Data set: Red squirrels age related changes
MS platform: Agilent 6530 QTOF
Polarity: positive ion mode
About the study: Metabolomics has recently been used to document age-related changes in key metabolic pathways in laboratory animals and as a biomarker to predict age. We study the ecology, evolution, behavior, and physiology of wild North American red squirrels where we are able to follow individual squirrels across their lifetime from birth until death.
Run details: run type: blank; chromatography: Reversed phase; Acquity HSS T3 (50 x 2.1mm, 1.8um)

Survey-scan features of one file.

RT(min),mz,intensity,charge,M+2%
22.76,806.550,6.6e3,1,-
22.76,848.569,6.6e3,1,-
22.76,853.545,6.3e3,-,-
22.76,481.355,6.2e3,-,-
22.76,431.323,6.2e3,-,-
22.76,419.318,6.1e3,-,-
22.76,850.536,6.0e3,1,-
22.76,740.448,5.9e3,-,-
22.76,772.479,5.9e3,-,-
22.76,429.307,5.9e3,-,-
22.76,699.453,5.5e3,-,-
22.76,473.349,5.1e3,-,-
22.76,502.365,5.1e3,-,-
22.76,884.542,4.8e3,-,-
22.76,714.443,4.6e3,-,-
22.76,711.457,4.2e3,-,-
22.76,762.486,4.2e3,-,-
22.76,693.461,4.2e3,-,-
22.76,835.580,4.2e3,-,-
22.76,744.471,4.1e3,-,-
22.76,742.462,4.1e3,-,-
22.76,313.273,4.0e3,-,-
22.76,660.424,3.8e3,-,-
22.76,871.554,3.7e3,-,-
22.76,845.547,3.7e3,-,-
22.76,512.390,3.7e3,-,-
22.76,666.438,3.6e3,-,-
22.76,790.537,3.4e3,-,-
22.76,824.540,3.4e3,-,-
22.76,802.507,3.3e3,-,-
22.76,804.523,3.3e3,-,-
22.76,864.541,3.3e3,-,-
22.76,321.237,3.2e3,-,-
22.76,859.572,3.2e3,-,-
22.76,661.454,3.1e3,-,-
22.76,822.554,3.1e3,-,-
22.76,872.711,3.1e3,-,-
22.77,574.387,2.0e4,-,-
22.77,465.355,1.8e4,1,-
22.77,575.413,1.8e4,1,-
